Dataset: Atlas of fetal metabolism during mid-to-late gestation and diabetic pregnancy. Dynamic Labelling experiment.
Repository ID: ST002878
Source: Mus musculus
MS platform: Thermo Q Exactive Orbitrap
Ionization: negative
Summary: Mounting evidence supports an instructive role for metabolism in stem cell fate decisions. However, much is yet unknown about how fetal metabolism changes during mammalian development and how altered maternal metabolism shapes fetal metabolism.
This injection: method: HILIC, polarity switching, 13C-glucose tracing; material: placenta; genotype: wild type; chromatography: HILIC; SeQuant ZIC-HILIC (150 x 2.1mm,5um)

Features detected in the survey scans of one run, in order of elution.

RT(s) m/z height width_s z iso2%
588 262.962 3.7e4 10 - -
588 313.003 3.3e4 23 - -
588 693.063 3.0e4 13 - -
588 304.934 2.8e4 13 - -
588 215.055 1.9e4 74 - -
588 200.172 1.3e4 51 - -
588 125.059 1.3e4 88 - -
592 191.018 1.4e5 20 - -
592 677.088 1.3e5 16 1 -
592 649.098 1.1e5 13 - -
592 775.057 1.1e5 17 1 -
592 296.063 1.1e5 13 - -
592 333.027 9.8e4 17 2 -
592 246.061 8.9e4 13 - -
592 829.061 8.7e4 13 - -
592 851.042 6.5e4 13 - -
592 797.039 5.2e4 17 - -
592 254.077 5.1e4 13 - -
592 143.045 4.9e4 13 - -
592 671.080 4.5e4 13 - -
592 158.081 4.4e4 16 - -
592 334.025 4.4e4 13 - -
592 318.093 4.3e4 13 - -
592 610.055 4.2e4 13 - -
592 291.082 4.0e4 13 - -
592 307.079 2.9e4 17 - -
592 822.230 2.9e4 13 - -
592 769.049 2.7e4 13 - -
592 152.533 2.7e4 13 - -
592 699.071 2.7e4 20 - -
592 398.015 2.5e4 17 - -
592 791.030 2.4e4 13 - -
592 148.951 1.9e4 630 - -
592 149.059 1.6e4 185 - -
592 177.091 1.2e4 641 - -
595 194.936 1.5e5 17 - -
595 319.565 1.3e5 13 - -
595 98.963 1.1e5 17 - -
595 97.958 1.1e5 17 - -
595 96.962 8.0e4 13 - -
595 134.915 7.8e4 23 - -
595 308.047 6.3e4 20 - -
595 232.882 6.2e4 17 - -
595 275.088 4.4e4 13 - -
595 873.026 4.2e4 13 - -
595 925.233 3.4e4 13 - -
595 145.050 3.0e4 152 - -
595 254.990 2.9e4 13 - -
595 819.021 2.8e4 17 - -
595 131.035 2.8e4 54 - -
595 136.951 1.9e4 17 - -
595 468.982 1.9e4 17 - -
595 136.990 1.9e4 102 - -
595 184.060 1.6e4 105 - -
595 125.899 1.6e4 78 - -
595 343.065 1.5e4 13 - -
595 96.991 1.4e4 159 - -
595 150.001 1.1e4 102 - -
598 224.905 1.7e5 23 - -
598 260.872 1.6e5 17 - -
598 238.890 1.2e5 17 - -
598 336.858 1.0e5 13 - -
598 218.904 8.9e4 17 - -
598 264.898 7.3e4 16 - -
598 395.086 5.7e4 16 - -
598 300.865 4.9e4 13 - -
598 238.900 4.0e4 27 - -
598 120.936 4.0e4 17 - -
598 276.557 3.8e4 13 - -
598 134.893 3.7e4 33 - -
598 240.879 3.5e4 23 - -
598 276.846 3.4e4 17 - -
598 336.867 3.3e4 23 - -
598 307.985 2.8e4 20 - -
598 139.039 2.7e4 10 - -
598 286.003 2.6e4 17 - -
598 280.872 1.9e4 23 - -
598 849.247 1.7e4 16 - -
598 136.890 1.1e4 20 - -
602 261.072 1.8e5 13 - -
602 260.882 4.9e4 27 - -
602 330.870 3.8e4 27 - -
602 175.997 3.7e4 13 - -
602 273.037 3.5e4 13 - -
602 300.874 3.0e4 27 - -
605 229.046 2.8e4 17 - -
608 224.915 1.1e5 165 - -
608 304.900 4.7e4 38 - -
608 198.935 3.6e4 162 - -
608 929.296 3.2e4 31 1 -
608 238.928 2.5e4 38 - -
608 286.012 2.1e4 397 - -
608 220.917 2.1e4 165 - -
608 300.884 2.0e4 34 - -
608 166.045 1.7e4 85 - -
608 167.943 1.7e4 165 - -
608 216.927 1.3e4 31 - -
608 359.869 1.3e4 27 - -
608 207.936 9.6e3 31 - -
608 307.950 9.6e3 27 - -
608 198.917 8.7e3 27 - -
608 236.920 8.3e3 27 - -
612 264.908 5.4e4 165 - -
612 463.965 4.6e4 17 - -
612 158.943 4.3e4 172 - -
612 166.974 3.8e4 21 - -
612 370.871 3.6e4 38 - -
612 240.889 2.3e4 48 - -
612 280.881 2.2e4 38 - -
612 436.844 2.1e4 31 - -
612 386.846 1.6e4 81 - -
612 330.879 1.5e4 155 - -
612 326.851 1.4e4 155 - -
612 220.886 1.3e4 152 - -
612 320.874 1.3e4 31 - -
612 209.090 1.2e4 31 - -
612 452.818 1.1e4 27 - -
612 340.876 9.4e3 14 - -
612 201.985 9.3e3 27 - -
612 141.054 6.7e3 14 - -
615 336.015 1.5e5 14 - -
615 196.027 5.8e4 17 - -
615 166.017 4.0e4 17 - -
615 347.986 1.6e4 34 - -
615 258.903 1.1e4 31 - -
615 144.055 1.1e4 24 - -
615 240.142 1.1e4 34 - -
615 97.028 8.6e3 31 - -
615 229.918 8.5e3 24 - -
615 386.181 8.5e3 27 - -
615 361.003 8.3e3 24 - -
615 589.910 8.0e3 24 - -
615 178.053 7.8e3 24 - -
619 275.017 5.2e4 17 - -
619 989.318 4.4e4 24 1 -
619 233.923 1.3e4 31 - -
619 156.951 1.3e4 31 - -
619 139.937 9.3e3 24 - -
619 120.995 8.0e3 31 - -
619 250.036 6.9e3 24 - -
622 607.078 1.7e5 14 1 26
622 626.050 1.3e5 17 1 -
622 232.924 8.6e4 44 - -
622 648.032 6.8e4 17 - -
622 304.540 6.2e4 17 - -
622 303.035 5.0e4 17 - -
622 220.504 4.9e4 14 - -
622 670.013 3.7e4 14 - -
622 174.953 2.8e4 34 - -
622 131.070 1.1e4 34 - -
622 154.050 1.0e4 27 - -
622 253.905 1.0e4 28 - -
622 139.050 1.0e4 31 - -
622 433.948 9.2e3 31 - -
622 307.150 9.1e3 27 - -
622 136.039 7.6e3 27 - -
622 221.081 7.2e3 21 - -
626 463.997 1.3e5 17 1 -
626 362.050 1.1e5 17 - -
626 290.967 6.6e4 17 - -
626 485.981 6.2e4 17 - -
626 507.961 3.9e4 14 - -
626 155.946 2.9e4 34 - -
626 118.050 2.6e4 344 - -
626 145.060 1.8e4 55 - -
626 292.891 1.7e4 118 - -
626 166.046 1.6e4 31 - -
626 523.937 1.2e4 24 - -
626 136.947 6.9e3 21 - -
629 504.942 1.4e5 17 - -
629 526.923 8.8e4 17 - -
629 548.905 4.8e4 14 - -
629 323.028 3.0e4 17 - -
629 211.000 2.6e4 14 - -
629 376.859 1.3e4 31 - -
629 274.880 9.8e3 14 - -
629 336.898 7.7e3 14 - -
629 461.158 7.5e3 24 - -
632 113.013 4.2e4 20 - -
632 189.039 2.2e4 14 - -
632 413.958 1.1e4 31 - -
636 304.060 8.2e4 17 - -
636 162.892 5.7e4 37 - -
636 240.870 5.7e4 47 - -
636 546.073 4.7e4 14 - -
636 160.891 4.4e4 40 - -
636 234.871 4.0e4 17 - -
636 159.892 3.7e4 37 - -
636 156.893 3.3e4 37 - -
636 158.892 2.8e4 37 - -
636 164.894 2.3e4 37 - -
636 161.893 2.3e4 40 - -
640 85.028 1.4e5 31 - -
640 130.021 8.6e4 31 - -
640 131.025 5.6e4 24 - -
640 86.031 3.5e4 27 - -
640 446.910 3.2e4 14 - -
640 103.039 1.8e4 55 - -
640 131.034 1.5e4 88 - -
640 264.160 1.0e4 129 - -
640 151.050 9.2e3 27 - -
640 99.007 8.1e3 64 - -
643 114.017 1.5e5 17 - -
643 217.015 1.1e5 14 - -
643 147.028 1.0e5 17 - -
643 340.947 1.0e5 17 1 -
643 88.011 9.4e4 14 - -
643 293.996 9.3e4 14 - -
643 274.975 9.0e4 17 - -
643 175.023 8.2e4 17 - -
643 230.985 7.8e4 17 - -
643 402.010 7.1e4 17 - -
643 130.997 5.7e4 14 - -
643 169.010 5.7e4 14 - -
643 332.959 5.5e4 17 - -
643 250.957 4.7e4 14 - -
643 380.939 4.7e4 17 - -
643 157.013 4.3e4 14 - -
643 503.957 4.3e4 14 - -
643 376.923 4.1e4 14 - -
643 154.997 3.9e4 14 - -
643 148.982 3.9e4 17 - -
643 354.941 3.5e4 17 - -
643 356.921 3.1e4 14 - -
643 386.032 3.1e4 14 - -
643 228.974 3.0e4 14 - -
643 310.978 3.0e4 14 - -
643 424.088 2.7e4 14 - -
643 176.018 2.7e4 17 - -
643 424.026 2.0e4 14 - -
643 468.893 2.0e4 14 - -
643 402.044 1.8e4 14 - -
643 74.989 1.3e4 831 - -
643 297.046 1.2e4 159 - -
643 125.059 1.0e4 114 - -
643 182.930 8.6e3 78 - -
643 159.101 8.2e3 27 - -
646 259.022 4.5e4 20 - -
646 153.091 9.3e3 37 - -
646 226.108 8.6e3 51 - -
646 116.920 8.3e3 61 - -
650 369.589 1.2e5 13 - -
650 286.067 1.1e5 17 - -
650 326.060 4.2e4 13 - -
653 345.008 1.4e5 17 - -
653 341.998 1.3e5 17 1 15
653 360.969 8.8e4 17 - -
653 260.892 5.2e4 23 - -
653 238.869 4.0e4 47 - -
653 237.870 3.9e4 44 - -
653 238.909 3.3e4 27 - -
653 242.872 2.5e4 44 - -
653 168.989 2.3e4 13 - -
653 236.869 2.2e4 40 - -
653 239.870 2.1e4 40 - -
653 366.990 2.0e4 13 - -
653 131.035 1.8e4 71 - -
653 615.090 1.6e4 17 - -
653 220.899 1.6e4 47 - -
653 289.943 1.2e4 13 - -
653 146.071 8.5e3 37 - -
656 166.974 9.1e4 24 - -
656 286.933 6.4e4 24 - -
656 267.962 5.9e4 20 - -
656 308.915 3.6e4 23 - -
656 198.953 3.3e4 646 - -
656 330.897 2.2e4 23 - -
656 169.984 1.9e4 20 - -
656 176.935 1.1e4 20 - -
659 116.078 8.2e3 74 - -
663 201.134 1.7e5 20 - -
663 223.116 1.5e4 14 - -
663 260.879 9.8e3 27 - -
666 368.998 2.6e4 17 - -
666 135.893 1.6e4 40 - -
666 282.910 1.5e4 128 - -
666 94.982 1.0e4 107 - -
666 192.102 7.2e3 17 - -
670 180.925 1.6e4 44 - -
670 197.957 9.8e3 91 - -
670 221.081 8.8e3 27 - -
673 462.065 4.4e4 14 - -
673 220.935 3.0e4 541 - -
673 286.889 1.8e4 54 - -
673 161.092 1.8e4 24 - -
673 229.918 1.1e4 30 - -
676 189.123 4.5e4 17 - -
676 246.897 2.0e4 47 - -
676 110.938 8.5e3 77 - -
680 131.081 1.3e5 27 - -
680 208.933 1.6e4 50 - -
680 204.032 1.3e4 17 - -
680 109.028 7.9e3 40 - -
680 216.927 7.1e3 30 - -
683 134.893 1.4e5 47 - -
683 402.994 6.9e4 17 - -
683 585.045 4.8e4 17 - -
683 601.007 4.2e4 13 - -
683 136.890 4.2e4 47 - -
683 582.035 3.8e4 13 - -
683 185.963 9.7e3 81 - -
683 281.150 6.5e3 17 - -
686 114.933 1.3e5 124 - -
686 192.910 1.1e5 50 - -
686 543.964 9.8e4 17 - -
686 442.016 9.7e4 17 - -
686 196.902 9.5e4 50 - -
686 118.925 7.0e4 124 - -
686 497.064 6.6e4 17 - -
686 273.882 6.2e4 124 - -
686 565.945 5.9e4 17 - -
686 99.924 5.8e4 190 - -
686 362.050 4.0e4 17 - -
686 176.894 3.9e4 127 - -
686 622.989 3.1e4 13 - -
686 274.880 2.6e4 47 - -
686 609.909 2.4e4 13 - -
686 244.874 2.3e4 40 - -
686 138.909 2.1e4 57 - -
686 270.888 1.3e4 111 - -
686 352.860 1.2e4 50 - -
690 587.927 4.0e4 17 - -
690 178.902 3.8e4 121 - -
690 237.098 2.1e4 17 - -
690 143.914 1.4e4 220 - -
690 136.039 1.0e4 60 - -
690 336.898 9.3e3 94 - -
690 177.077 7.5e3 44 - -
693 259.022 2.2e4 14 - -
693 461.158 8.8e3 34 - -
693 359.891 8.6e3 91 - -
696 416.841 3.7e4 117 - -
696 198.077 1.0e4 150 - -
696 255.039 7.6e3 17 - -
700 260.928 1.8e4 334 - -
700 313.014 7.6e3 40 - -
703 310.877 7.8e4 165 - -
703 128.070 6.9e4 20 - -
703 171.959 4.4e4 337 - -
703 144.974 3.7e4 111 - -
703 321.010 2.5e4 121 - -
703 210.080 1.6e4 104 - -
703 258.903 1.4e4 104 - -
703 460.845 1.2e4 80 - -
703 313.900 9.1e3 60 - -
703 539.912 6.7e3 20 - -
707 244.905 9.9e4 169 - -
707 187.144 5.7e4 17 - -
707 436.843 1.9e4 111 - -
707 197.902 9.7e3 34 - -
707 158.933 8.1e3 74 - -
707 72.968 7.8e3 20 - -
710 400.867 1.0e5 117 - -
710 347.986 2.0e4 117 - -
710 360.887 1.9e4 159 - -
710 300.884 1.3e4 107 - -
710 145.982 1.1e4 300 - -
710 452.817 9.3e3 81 - -
710 192.102 8.2e3 20 - -
713 204.912 1.1e5 440 - -
713 320.895 2.8e4 121 - -
713 307.994 2.6e4 121 - -
713 393.955 2.1e4 114 - -
713 589.909 1.7e4 77 - -
713 382.864 1.3e4 94 - -
713 359.869 1.1e4 111 - -
713 286.924 1.1e4 60 - -
713 224.905 9.7e3 94 - -
713 116.920 8.6e3 44 - -
713 97.028 7.8e3 64 - -
713 207.138 7.5e3 34 - -
713 111.936 7.4e3 34 - -
713 108.055 6.5e3 17 - -
717 294.903 1.6e5 124 - -
717 206.949 1.1e5 397 - -
717 312.913 6.6e4 121 - -
717 440.859 3.4e4 114 - -
717 483.946 3.2e4 107 - -
717 178.933 2.3e4 410 - -
717 350.859 2.1e4 70 - -
717 116.931 1.9e4 67 - -
717 156.920 1.8e4 74 - -
717 96.987 1.7e4 456 - -
717 506.830 1.3e4 101 - -
717 284.866 1.2e4 94 - -
717 413.958 1.2e4 107 - -
717 177.902 1.2e4 20 - -
717 196.928 1.1e4 309 - -
717 522.803 9.9e3 47 - -
717 236.921 9.9e3 67 - -
717 156.101 8.4e3 17 - -
717 145.086 7.9e3 24 - -
717 108.044 7.6e3 61 - -
717 230.935 7.3e3 27 - -
717 94.028 6.5e3 27 - -
720 377.982 7.8e4 121 - -
720 268.924 6.3e4 121 - -
720 350.869 5.7e4 121 - -
720 132.922 3.7e4 368 - -
720 523.938 2.3e4 104 - -
